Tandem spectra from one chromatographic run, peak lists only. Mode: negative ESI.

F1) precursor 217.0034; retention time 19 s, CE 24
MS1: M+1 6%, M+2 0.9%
59.0125:100 60.0158:3 96.9682:2 174.9919:59 175.9957:4 215.0091:2 217.0032:44

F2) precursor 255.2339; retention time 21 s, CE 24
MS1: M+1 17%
253.2179:2 255.2334:100

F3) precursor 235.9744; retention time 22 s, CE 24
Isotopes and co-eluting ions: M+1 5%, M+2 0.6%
59.0125:100 60.0159:2 191.9836:8 207.9522:4 235.9756:3

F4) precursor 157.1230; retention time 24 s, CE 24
57.0331:3 59.0124:13 78.9576:4 92.0739:3 99.9244:3 100.9325:6 113.0596:3 113.0959:11 113.9251:9 115.9197:29 116.9271:5 130.0403:8 139.0760:4 157.1227:100

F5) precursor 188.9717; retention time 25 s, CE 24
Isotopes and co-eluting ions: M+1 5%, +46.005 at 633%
52.9755:11 59.0125:37 94.9562:14 105.0448:28 159.0144:46 160.9765:100 163.0868:23 188.9717:30

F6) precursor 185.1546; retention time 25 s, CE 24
59.0125:17 141.0910:19 152.9107:12 159.0134:15 185.1541:100

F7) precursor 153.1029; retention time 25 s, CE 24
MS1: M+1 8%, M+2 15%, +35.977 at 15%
59.0125:40 59.9761:17 65.9972:46 67.0288:26 76.9294:15 78.9578:18 80.0495:22 81.0446:50 95.0601:100 96.0561:22 109.0390:16 118.8993:21 153.1027:27

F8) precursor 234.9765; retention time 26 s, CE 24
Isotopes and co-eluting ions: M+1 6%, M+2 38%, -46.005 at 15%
59.0125:100 191.9836:7 207.9523:4 234.9778:3

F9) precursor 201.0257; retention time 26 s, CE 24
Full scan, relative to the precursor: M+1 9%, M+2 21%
59.0125:100 86.0295:4 105.9496:5 116.9275:14 155.9027:5 156.8939:5 157.0344:11 159.8932:6 199.1333:14 199.1703:43 201.0251:26

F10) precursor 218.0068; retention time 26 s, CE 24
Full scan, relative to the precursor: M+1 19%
59.0125:100 60.0159:3 65.0474:2 78.9575:2 96.9687:2 174.9920:53 175.9528:2 175.9953:3 218.0051:5

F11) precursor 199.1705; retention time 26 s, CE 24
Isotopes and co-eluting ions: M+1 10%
59.0124:20 66.8812:7 73.9061:7 78.9576:6 86.8778:6 156.8945:6 177.9518:7 197.1554:6 199.1702:100

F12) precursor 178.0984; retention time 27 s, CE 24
59.0125:100 78.9577:10 83.0237:6 89.9244:11 90.9227:6 90.9321:20 91.9198:11 92.9278:9 96.9684:43 106.9275:5 120.0555:15 130.9645:5 151.9520:5 178.0980:47

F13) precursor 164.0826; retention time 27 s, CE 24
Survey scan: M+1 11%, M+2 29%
59.0123:52 78.9577:35 83.0236:62 90.9223:69 96.9684:100 105.0448:84 106.0401:53 115.9197:36 118.9232:52 120.0554:38 121.0283:95 138.0552:78 142.9242:49 164.0824:68

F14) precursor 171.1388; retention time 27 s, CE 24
59.0124:18 69.9391:9 71.0487:11 82.9703:10 89.0233:25 125.0960:12 127.0753:25 127.1120:54 171.1386:100

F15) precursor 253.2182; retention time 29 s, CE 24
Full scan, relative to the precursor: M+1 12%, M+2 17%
52.6147:13 52.6421:12 54.1401:17 55.4074:14 63.8358:13 88.9615:14 94.1320:14 139.4884:18 169.4750:16 253.2171:100

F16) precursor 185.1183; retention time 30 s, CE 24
58.0284:12 59.0123:14 70.9895:13 82.0283:14 125.0733:13 141.0916:26 185.1184:100

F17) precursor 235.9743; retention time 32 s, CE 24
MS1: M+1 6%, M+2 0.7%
59.0125:100 60.0160:2 191.9835:7 207.9525:3 208.9517:2

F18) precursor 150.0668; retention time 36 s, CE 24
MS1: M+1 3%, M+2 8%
59.0423:14 65.0131:76 65.9973:100 66.9909:15 80.0489:36 81.0446:20 91.0292:16 92.0240:45 105.0446:17 109.0395:18 118.8986:55 136.0153:23 150.0662:63

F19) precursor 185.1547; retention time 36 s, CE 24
51.0691:8 59.0124:17 77.8958:8 142.9698:8 159.0142:18 185.1542:100

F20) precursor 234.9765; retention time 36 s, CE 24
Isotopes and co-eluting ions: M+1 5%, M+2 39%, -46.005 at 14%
59.0125:100 191.9833:8 207.9524:4 208.9515:2

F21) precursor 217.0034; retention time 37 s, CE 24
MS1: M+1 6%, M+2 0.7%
59.0125:100 60.0158:3 174.9919:49 175.9951:3 215.0094:3 217.0031:42

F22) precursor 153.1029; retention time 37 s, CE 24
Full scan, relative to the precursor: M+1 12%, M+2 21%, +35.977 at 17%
59.0124:45 65.9971:75 67.0288:50 80.0489:27 81.0444:53 85.0696:23 95.0601:100 96.0555:24 118.0523:24 151.0868:27 153.1025:62

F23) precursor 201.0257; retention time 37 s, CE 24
59.0125:100 99.1132:5 116.9274:15 146.8392:5 157.0356:8 158.8929:4 159.8937:8 168.0814:5 199.0965:5 199.1342:18 199.1702:46 201.0253:28

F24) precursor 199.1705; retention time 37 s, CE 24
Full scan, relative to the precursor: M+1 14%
59.0124:17 116.9281:8 199.1700:100

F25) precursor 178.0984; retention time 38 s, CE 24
59.0125:100 65.0129:5 78.9574:6 83.0239:6 89.9244:17 90.9321:7 91.9199:12 91.9298:4 92.0241:4 92.9278:5 96.9685:37 119.0606:6 120.0556:13 178.0984:43

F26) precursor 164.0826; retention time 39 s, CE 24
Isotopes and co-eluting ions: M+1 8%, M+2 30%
59.0125:61 83.0238:31 90.9226:58 96.9684:69 105.0446:66 106.0401:60 115.9195:42 118.9235:55 119.9611:32 120.0558:43 121.0282:82 138.0551:78 161.8938:30 164.0825:100

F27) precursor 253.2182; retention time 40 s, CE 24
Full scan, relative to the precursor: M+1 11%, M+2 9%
97.8948:15 135.8833:17 167.9860:18 168.8360:17 202.7899:18 247.2065:20 253.2189:100

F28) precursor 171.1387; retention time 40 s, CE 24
58.0284:9 59.0124:10 89.0231:16 127.1117:35 153.0918:12 154.9481:10 171.1386:100

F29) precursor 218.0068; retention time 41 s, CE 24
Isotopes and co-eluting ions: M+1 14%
59.0125:100 60.0159:3 96.0667:2 174.9919:54 175.9947:2 195.7903:2 199.8509:2 218.0071:3

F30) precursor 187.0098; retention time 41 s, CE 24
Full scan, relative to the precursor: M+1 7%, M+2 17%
59.0125:31 103.8857:12 125.0967:15 141.0911:13 141.1276:20 159.0142:100 160.0154:27 185.1182:49 185.1549:58 187.0106:18

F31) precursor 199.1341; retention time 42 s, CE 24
57.9366:21 59.0124:99 78.9577:37 87.9240:22 110.9458:27 115.0959:27 116.9276:28 197.1534:36 199.1344:100

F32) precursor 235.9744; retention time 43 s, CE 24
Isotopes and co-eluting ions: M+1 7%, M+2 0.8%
59.0125:100 60.0159:2 191.9836:7 207.9524:4 208.9515:2 235.9730:3

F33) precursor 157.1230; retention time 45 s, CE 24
57.0331:5 59.0124:15 78.9578:5 97.0643:5 99.9246:8 100.9324:10 111.0807:5 113.0961:14 113.9250:9 115.9198:38 116.9276:9 130.0401:7 139.0748:4 157.1228:100

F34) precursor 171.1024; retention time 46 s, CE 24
57.9776:7 59.0126:13 71.0488:9 89.0231:14 92.0741:9 93.9850:8 127.1119:30 142.0525:10 168.9894:10 171.1023:100

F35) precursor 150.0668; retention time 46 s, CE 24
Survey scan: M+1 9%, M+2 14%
65.0133:100 65.9974:84 66.0003:15 80.0494:33 92.0240:33 109.0394:36 118.8989:29 122.8841:15 136.0157:38 150.0669:46

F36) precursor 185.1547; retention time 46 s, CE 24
59.0124:14 61.8881:8 92.0743:10 114.8779:9 141.0917:10 141.1279:10 159.0136:14 185.1545:100

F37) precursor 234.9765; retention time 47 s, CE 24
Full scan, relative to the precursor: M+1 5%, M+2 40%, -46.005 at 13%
59.0125:100 191.9833:8 207.9526:4 208.9506:3 234.9774:3

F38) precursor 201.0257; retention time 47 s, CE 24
59.0125:100 73.0350:5 78.9577:6 116.9271:12 157.0350:9 158.8921:6 159.8931:6 199.1342:11 199.1700:40 201.0256:26

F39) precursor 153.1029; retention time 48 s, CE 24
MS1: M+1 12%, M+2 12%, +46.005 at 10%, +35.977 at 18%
51.0115:20 59.0123:60 65.9971:47 80.0492:23 81.0445:64 82.0284:23 82.0330:19 82.0397:22 95.0604:100 136.0156:40 146.1514:23 151.0869:31 153.1028:52

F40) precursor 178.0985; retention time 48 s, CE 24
59.0125:100 63.9461:3 74.9255:3 78.9577:8 89.9243:13 90.9224:6 90.9323:10 91.9200:12 92.9277:14 96.9685:25 98.9486:3 120.0559:13 124.9495:4 178.0982:36

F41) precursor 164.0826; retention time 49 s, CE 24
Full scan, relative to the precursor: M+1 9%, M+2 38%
59.0124:39 79.0292:41 89.9249:39 90.9223:89 91.9301:48 96.9682:100 105.0446:42 106.0399:54 115.9198:61 118.9231:82 121.0279:55 138.0548:46 142.9236:61 164.0825:97

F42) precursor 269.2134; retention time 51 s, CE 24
59.0125:62 83.0952:12 86.0453:12 204.8713:15 237.8724:19 267.2338:21 269.2166:100

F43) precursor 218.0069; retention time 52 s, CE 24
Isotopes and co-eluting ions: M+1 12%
59.0125:100 60.0159:3 92.0741:4 174.9920:55

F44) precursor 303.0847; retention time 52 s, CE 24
92.0760:17 96.0078:14 110.0236:100 111.0080:6 111.0279:8 128.0343:72 146.0454:13 177.9678:10 182.0460:11 196.0601:7 240.0514:38 285.0741:13

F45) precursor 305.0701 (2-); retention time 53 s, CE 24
61.5631:21 74.0236:26 92.0748:48 103.4977:23 128.0345:100 139.6102:22 143.0452:70 179.0457:24 182.0455:22 210.0884:38 254.0797:31 272.0890:49 285.0739:31 510.2256:23

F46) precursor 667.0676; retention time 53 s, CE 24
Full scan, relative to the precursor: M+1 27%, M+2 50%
52.9179:28 70.9439:32 92.0731:43 200.9699:38 232.9537:100 361.9981:93 448.3719:47 471.9897:35 555.4659:42 632.2933:41

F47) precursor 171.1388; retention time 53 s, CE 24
89.0230:26 92.0725:11 108.0910:10 111.0803:9 112.0754:11 125.0955:11 127.1117:47 153.0919:15 169.1224:13 171.1385:100

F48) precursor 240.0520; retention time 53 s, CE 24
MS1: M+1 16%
59.0126:100 101.0780:12 110.0239:65 116.9278:72 128.0346:17 194.9059:60 216.8677:15 222.8966:19 224.9798:15

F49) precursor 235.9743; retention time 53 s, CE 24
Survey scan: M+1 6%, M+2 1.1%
59.0125:100 191.9835:7 207.9531:3 208.9509:3 235.9752:3

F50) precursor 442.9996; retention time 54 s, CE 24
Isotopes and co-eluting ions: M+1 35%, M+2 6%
64.9470:14 93.9186:14 96.9683:17 99.9244:100 126.8995:15 325.7699:16 355.0194:91 356.6800:16 368.9975:29 387.0090:72 399.0109:34 412.9886:20 413.9961:51 442.9981:59

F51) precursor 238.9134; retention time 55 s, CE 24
51.0724:4 59.0125:100 60.0158:5 78.9575:4 96.9588:7 110.0238:26 116.9274:25 117.9276:9 142.9241:6 161.2092:4 166.9436:5 185.1825:5 194.9060:32 238.9138:9

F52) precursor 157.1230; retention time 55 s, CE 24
57.0332:8 59.0126:15 70.0285:5 97.0647:4 99.9246:6 100.9320:5 113.0959:10 113.9251:5 115.9197:26 116.9274:13 130.0405:6 139.0755:5 150.9904:3 157.1227:100

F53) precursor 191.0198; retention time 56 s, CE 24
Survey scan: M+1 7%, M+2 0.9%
57.0334:3 85.0283:25 87.0075:35 111.0077:100 112.0110:6 129.0184:7 154.9974:2 160.9763:4 163.0870:2 173.0087:4 191.0192:21

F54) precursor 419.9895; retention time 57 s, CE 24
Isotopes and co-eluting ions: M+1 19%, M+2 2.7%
92.0735:12 96.9589:100 128.0343:14 152.8219:9 163.0102:11 240.0517:22 270.2088:10 323.0297:27

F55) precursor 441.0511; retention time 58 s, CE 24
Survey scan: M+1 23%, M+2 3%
78.9578:11 96.9684:100 255.0927:11 256.0975:2 273.1044:7 299.0833:23 300.0853:6 317.0934:5 343.0732:14 344.0774:4

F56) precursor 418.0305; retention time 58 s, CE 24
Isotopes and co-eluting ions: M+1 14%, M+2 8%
68.0508:38 68.8806:34 69.0089:43 79.0202:36 92.0753:40 96.9588:100 105.8577:39 153.1012:43 178.1885:38 222.8656:38 240.0513:81

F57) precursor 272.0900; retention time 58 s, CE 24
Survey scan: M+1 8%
74.0236:11 78.9578:17 96.9683:11 128.0344:37 143.0456:69 210.0875:12 222.8496:9 238.8598:32 239.8602:55 240.8596:100 241.8606:11 242.0803:8 252.8572:9 270.2537:11

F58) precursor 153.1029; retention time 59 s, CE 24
65.9973:12 78.9578:72 80.9638:34 87.0077:9 89.0119:10 92.0739:12 96.9684:100 110.0235:7 111.0191:11 118.8987:42 119.8992:12 120.8958:33 136.9168:13 151.0129:14

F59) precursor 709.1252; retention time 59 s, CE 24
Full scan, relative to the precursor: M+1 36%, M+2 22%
92.0744:39 109.8614:37 150.9634:40 192.8142:40 221.0529:37 306.0774:100

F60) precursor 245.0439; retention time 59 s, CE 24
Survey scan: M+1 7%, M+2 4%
78.9577:16 96.9683:21 111.0190:6 128.0349:8 146.0451:46 147.0481:5 152.9951:45 171.0063:15 224.8500:4 242.8597:22 245.0437:100

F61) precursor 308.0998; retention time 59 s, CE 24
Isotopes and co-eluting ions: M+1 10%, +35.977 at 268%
87.0075:100 88.0108:4 98.0600:3 101.0236:5 119.0338:3 127.9432:2 128.0345:6 143.0455:7 170.0453:16 171.0482:2 211.0013:4 272.0881:3 306.0770:3

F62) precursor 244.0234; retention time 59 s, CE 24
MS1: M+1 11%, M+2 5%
78.9578:26 92.0730:9 96.9684:29 111.0188:9 127.0503:12 128.0344:13 146.0451:100 152.9951:81 171.0060:19 241.8599:9 242.0809:9 242.2207:8

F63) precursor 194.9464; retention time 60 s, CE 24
78.9577:14 96.9684:100 158.9248:3 176.9355:11

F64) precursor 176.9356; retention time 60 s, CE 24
78.9578:100 158.9247:35 176.9355:46

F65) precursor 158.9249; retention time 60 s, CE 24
58.0284:1 74.0236:4 78.9578:41 96.9684:5 97.0649:2 98.0235:1 99.9246:5 114.9482:1 115.9196:3 116.0344:1 116.9276:3 118.0500:2 157.1227:3 158.9247:100

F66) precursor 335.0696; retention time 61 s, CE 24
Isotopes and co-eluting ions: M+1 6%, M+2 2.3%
236.9026:6 237.0917:100 238.0947:10

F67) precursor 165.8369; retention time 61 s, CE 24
67.0285:1 75.0075:10 78.9578:26 96.9685:2 106.0403:1 109.0396:1 121.0283:4 124.0142:2 125.0700:1 129.0183:1 138.0549:1 147.0293:2 163.8397:49 165.8368:100

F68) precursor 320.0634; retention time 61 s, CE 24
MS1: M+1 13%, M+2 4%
78.9577:13 96.9684:14 110.0236:100 111.0076:16 128.0343:55 129.0376:4 196.0611:11 198.9179:6 216.0516:7 240.0517:79 241.0544:7 284.0415:7 300.8671:17 302.0522:9

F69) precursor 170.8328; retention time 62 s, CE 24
70.9445:9 78.9578:74 96.9684:41 127.0392:15 127.0759:33 127.1118:10 128.0346:9 128.0706:12 132.8668:22 134.8645:100 136.8619:32 139.8912:12 168.8333:58 170.8324:75

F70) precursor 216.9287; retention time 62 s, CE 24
78.9577:27 94.9239:19 96.9210:7 96.9684:100 198.9176:15

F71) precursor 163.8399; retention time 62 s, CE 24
59.0124:1 65.0130:1 75.0075:4 78.9576:6 92.0713:1 96.9684:30 99.0070:1 104.0340:2 106.0401:2 120.0558:1 121.0286:5 129.0186:1 161.1989:1 163.8397:100

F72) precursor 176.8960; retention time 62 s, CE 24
78.9176:4 78.9578:100 158.9247:33

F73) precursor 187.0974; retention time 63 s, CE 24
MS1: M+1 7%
78.9577:47 92.9265:7 102.9557:60 104.0340:19 104.9528:54 116.9714:22 118.9684:14 125.0962:41 127.8725:11 128.0345:100 143.8945:9 185.1180:14 185.1542:16 187.0972:66

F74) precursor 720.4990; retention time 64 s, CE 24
92.9268:100 94.9239:68 102.9556:15 116.9714:49 118.9686:16 141.0162:15 234.8882:12 242.9187:12 256.9346:18 266.8047:18 290.8491:13 292.8475:17 294.8427:11 324.9216:10

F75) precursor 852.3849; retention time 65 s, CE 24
92.9268:100 94.9239:56 116.9714:61 118.9685:24 127.0003:24 141.0162:43 232.8903:22 234.8868:16 256.9359:15 290.8490:23 291.0082:18 292.8467:34 314.8940:23 316.8911:24

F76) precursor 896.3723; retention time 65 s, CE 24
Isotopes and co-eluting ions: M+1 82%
92.9268:78 94.9239:56 102.9557:15 116.9714:85 118.9684:31 141.0160:100 223.0201:28 256.9348:15 280.9802:13 290.8502:13 292.8465:17 305.0247:31 314.8935:16 387.0260:15

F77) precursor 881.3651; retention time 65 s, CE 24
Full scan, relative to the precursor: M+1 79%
92.9268:48 94.9238:30 116.9714:53 118.9685:15 127.0004:12 141.0161:100 223.0201:28 290.8483:12 305.0240:45 306.0273:13 314.8944:12 316.8914:12 387.0275:20 388.0297:11

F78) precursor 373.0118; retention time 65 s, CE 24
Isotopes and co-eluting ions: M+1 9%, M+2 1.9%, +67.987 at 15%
59.0125:13 127.0003:100 128.0035:3 141.0161:73 142.0195:4 209.0042:6 223.0199:2

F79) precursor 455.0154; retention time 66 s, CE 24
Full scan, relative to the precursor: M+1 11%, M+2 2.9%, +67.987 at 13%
59.0125:13 127.0003:96 128.0038:3 141.0161:100 142.0196:5 209.0043:13 223.0204:8 291.0082:5

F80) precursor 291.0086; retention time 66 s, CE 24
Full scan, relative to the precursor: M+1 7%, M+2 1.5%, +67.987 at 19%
59.0125:32 127.0003:100 128.0036:3 141.0161:47 142.0194:3

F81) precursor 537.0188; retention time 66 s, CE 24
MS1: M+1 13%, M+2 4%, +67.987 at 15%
59.0124:7 127.0003:79 128.0037:3 141.0161:100 142.0194:4 209.0043:17 223.0201:16 291.0084:13 305.0239:7

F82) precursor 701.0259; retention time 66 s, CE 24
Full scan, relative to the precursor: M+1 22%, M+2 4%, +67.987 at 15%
59.0124:6 92.9268:3 127.0003:56 141.0161:100 142.0196:5 209.0043:22 223.0201:31 291.0082:32 305.0239:29 372.9306:3 373.0114:10 386.9454:3 387.0266:5 454.9282:4

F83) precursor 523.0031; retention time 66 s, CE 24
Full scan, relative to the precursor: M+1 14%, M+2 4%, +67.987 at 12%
59.0124:4 94.9239:2 112.9846:21 127.0003:100 128.0039:3 141.0161:50 142.0200:2 194.9885:9 209.0045:18 223.0203:5 276.9926:7 291.0084:11

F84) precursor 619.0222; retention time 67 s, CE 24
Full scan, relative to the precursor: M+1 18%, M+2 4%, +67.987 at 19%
59.0124:7 127.0003:70 128.0037:2 141.0161:100 142.0195:5 209.0043:20 223.0201:22 291.0083:22 305.0240:15 373.0109:4 387.0267:2

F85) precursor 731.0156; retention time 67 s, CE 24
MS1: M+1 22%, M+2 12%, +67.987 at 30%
59.0125:6 116.9714:2 141.0161:100 142.0193:4 223.0201:32 305.0240:37 306.0274:3 386.9466:3 387.0269:9

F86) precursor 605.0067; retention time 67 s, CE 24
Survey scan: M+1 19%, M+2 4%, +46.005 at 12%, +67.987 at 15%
59.0125:5 112.9845:18 127.0003:100 128.0033:3 141.0161:65 142.0195:3 194.9884:7 209.0043:25 223.0201:12 276.9925:14 291.0083:24 305.0240:6 358.9949:4 373.0126:3

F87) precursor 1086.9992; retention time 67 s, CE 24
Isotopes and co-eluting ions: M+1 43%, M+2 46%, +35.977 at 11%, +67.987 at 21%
116.9713:38 127.0002:21 141.0161:100 198.9755:19 223.0199:32 266.9637:21 280.9792:45 291.0080:27 305.0237:60 348.9667:27 362.9827:51 373.0117:15 387.0275:36 444.9850:24

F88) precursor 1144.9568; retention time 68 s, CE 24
116.9715:14 127.0004:25 141.0161:100 223.0200:29 280.9789:13 291.0083:17 305.0239:51 338.9391:10 362.9828:18 373.0117:16 387.0271:32 444.9849:8 455.0133:10 469.0285:16

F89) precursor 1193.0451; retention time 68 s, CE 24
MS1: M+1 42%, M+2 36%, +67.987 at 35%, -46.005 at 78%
116.9713:10 127.0002:19 141.0161:100 209.0045:14 223.0199:36 291.0084:34 305.0241:72 362.9833:10 373.0114:30 387.0271:61 455.0157:17 469.0302:26 537.0174:10 551.0331:12

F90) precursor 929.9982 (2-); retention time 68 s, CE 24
141.0162:100 223.0201:40 256.9335:13 280.9790:33 291.0081:22 305.0239:80 338.9379:28 362.9828:31 373.0110:18 387.0271:62 420.9404:11 444.9859:18 469.0298:34 551.0363:12

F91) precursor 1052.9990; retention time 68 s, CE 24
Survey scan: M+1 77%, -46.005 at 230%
116.9715:18 127.0004:21 141.0161:100 209.0042:8 223.0198:32 280.9790:16 291.0086:13 305.0238:57 306.0260:6 362.9826:17 373.0132:11 387.0267:36 444.9859:7 469.0297:14

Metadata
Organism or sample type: Homo sapiens
Instrument: Thermo Q Exactive Orbitrap
Material: cultured cells
Strain: mobilized peripheral blood CD34+ cells
This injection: chromatography: Reversed phase; ACQUITY UPLC HSS T3 (150 x 2.1mm,1.8um); group: mPB-CD34+
Dataset: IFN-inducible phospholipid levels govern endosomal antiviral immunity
